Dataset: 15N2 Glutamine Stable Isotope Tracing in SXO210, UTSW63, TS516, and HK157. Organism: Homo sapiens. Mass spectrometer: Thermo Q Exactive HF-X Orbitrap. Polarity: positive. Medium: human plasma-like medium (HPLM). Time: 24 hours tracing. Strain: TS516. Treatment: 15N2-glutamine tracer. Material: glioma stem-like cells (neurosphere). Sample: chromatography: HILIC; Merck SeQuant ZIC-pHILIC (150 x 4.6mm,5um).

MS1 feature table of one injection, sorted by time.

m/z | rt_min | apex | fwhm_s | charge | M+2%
180.903 | 9.33 | 2.3e5 | 19 | - | -
138.029 | 9.33 | 7.5e4 | 15 | - | -
202.885 | 9.33 | 5.1e4 | 14 | - | -
183.974 | 9.35 | 3.0e4 | 19 | - | -
193.996 | 9.35 | 2.5e4 | 6 | - | -
284.888 | 9.37 | 3.0e4 | 13 | - | -
302.916 | 9.37 | 2.5e4 | 11 | - | -
410.957 | 9.37 | 2.4e4 | 8 | - | -
270.021 | 9.39 | 4.1e4 | 16 | - | -
313.028 | 9.39 | 3.6e4 | 8 | - | -
122.078 | 9.39 | 3.6e4 | 13 | - | -
323.024 | 9.39 | 2.8e4 | 12 | - | -
185.989 | 9.39 | 2.7e4 | 15 | - | -
98.918 | 9.39 | 2.5e4 | 15 | - | -
449.075 | 9.41 | 2.3e5 | 9 | 1 | -
275.025 | 9.41 | 1.7e5 | 13 | - | -
220.924 | 9.41 | 1.2e5 | 23 | - | -
465.049 | 9.41 | 9.6e4 | 11 | - | -
236.017 | 9.41 | 8.9e4 | 15 | - | -
236.898 | 9.41 | 7.8e4 | 32 | - | -
471.057 | 9.41 | 5.6e4 | 9 | - | -
273.036 | 9.41 | 5.4e4 | 12 | - | -
258.880 | 9.41 | 4.1e4 | 18 | - | -
232.059 | 9.41 | 3.4e4 | 19 | - | -
159.112 | 9.41 | 2.5e4 | 16 | - | -
178.035 | 9.41 | 2.5e4 | 13 | - | -
200.893 | 9.41 | 2.5e4 | 8 | - | -
251.991 | 9.43 | 8.3e4 | 16 | - | -
298.051 | 9.43 | 4.2e4 | 9 | - | -
195.122 | 9.43 | 3.6e4 | 15 | - | -
487.031 | 9.43 | 3.1e4 | 13 | - | -
290.144 | 9.43 | 2.8e4 | 11 | - | -
304.160 | 9.43 | 2.6e4 | 8 | - | -
472.983 | 9.43 | 2.5e4 | 6 | - | -
290.999 | 9.45 | 1.2e5 | 14 | - | -
204.051 | 9.45 | 7.9e4 | 15 | - | -
306.973 | 9.45 | 3.4e4 | 13 | - | -
273.972 | 9.45 | 3.0e4 | 13 | - | -
289.946 | 9.45 | 2.7e4 | 12 | - | -
257.999 | 9.45 | 2.7e4 | 13 | - | -
198.027 | 9.47 | 1.4e5 | 7 | - | -
187.024 | 9.47 | 3.8e4 | 12 | - | -
122.083 | 9.49 | 1.1e5 | 27 | - | -
122.056 | 9.49 | 6.7e4 | 22 | - | -
220.009 | 9.49 | 2.6e4 | 6 | - | -
307.050 | 9.49 | 2.4e4 | 16 | - | -
271.015 | 9.51 | 3.1e4 | 14 | - | -
298.950 | 9.51 | 2.6e4 | 7 | - | -
178.992 | 9.53 | 2.4e5 | 7 | - | -
194.966 | 9.53 | 1.4e5 | 7 | - | -
216.948 | 9.53 | 8.9e4 | 8 | - | -
616.253 | 9.53 | 4.5e4 | 9 | 1 | -
161.164 | 9.53 | 3.3e4 | 25 | - | -
368.028 | 9.53 | 3.1e4 | 20 | - | -
210.940 | 9.53 | 2.9e4 | 7 | - | -
314.924 | 9.53 | 2.6e4 | 6 | - | -
301.042 | 9.55 | 2.1e5 | 28 | 1 | 12
346.045 | 9.55 | 1.3e5 | 33 | - | -
200.974 | 9.55 | 8.0e4 | 7 | - | -
201.983 | 9.55 | 2.8e4 | 6 | - | -
291.117 | 9.55 | 2.4e4 | 12 | - | -
136.061 | 9.57 | 1.6e5 | 8 | - | -
605.015 | 9.57 | 1.4e5 | 11 | - | -
757.086 | 9.57 | 6.1e4 | 13 | - | -
224.840 | 9.57 | 5.7e4 | 12 | - | -
626.997 | 9.59 | 2.3e5 | 12 | 1 | -
293.096 | 9.59 | 1.9e5 | 8 | - | -
422.034 | 9.59 | 1.8e5 | 11 | - | -
331.053 | 9.59 | 1.8e5 | 11 | - | -
424.001 | 9.59 | 1.4e5 | 9 | - | -
633.005 | 9.59 | 1.2e5 | 12 | 1 | -
642.971 | 9.59 | 4.8e4 | 9 | - | -
135.030 | 9.59 | 2.9e4 | 9 | - | -
110.060 | 9.59 | 2.4e4 | 66 | - | -
388.226 | 9.59 | 2.3e4 | 18 | - | -
589.041 | 9.61 | 3.6e5 | 11 | 1 | 5
611.023 | 9.61 | 3.3e5 | 12 | 1 | -
402.019 | 9.61 | 2.3e5 | 9 | - | -
442.963 | 9.61 | 2.0e5 | 11 | - | -
584.086 | 9.61 | 1.9e5 | 9 | 1 | -
408.027 | 9.61 | 1.5e5 | 11 | - | -
648.979 | 9.61 | 1.4e5 | 9 | 1 | -
122.106 | 9.61 | 6.5e4 | 22 | - | -
809.007 | 9.61 | 4.1e4 | 7 | - | -
464.022 | 9.61 | 4.1e4 | 9 | - | -
430.009 | 9.61 | 4.0e4 | 11 | - | -
664.953 | 9.61 | 4.0e4 | 13 | - | -
952.098 | 9.61 | 3.6e4 | 5 | - | -
930.116 | 9.61 | 3.2e4 | 5 | - | -
442.040 | 9.61 | 2.9e4 | 9 | - | -
151.096 | 9.61 | 2.8e4 | 19 | - | -
303.046 | 9.61 | 2.6e4 | 11 | - | -
381.078 | 9.61 | 2.5e4 | 23 | - | -
479.997 | 9.61 | 2.5e4 | 5 | - | -
262.050 | 9.61 | 2.4e4 | 7 | - | -
261.036 | 9.63 | 5.2e4 | 13 | - | -
251.053 | 9.63 | 3.9e4 | 48 | - | -
445.983 | 9.63 | 3.8e4 | 12 | - | -
280.982 | 9.63 | 2.7e4 | 13 | - | -
693.015 | 9.63 | 2.5e4 | 6 | - | -
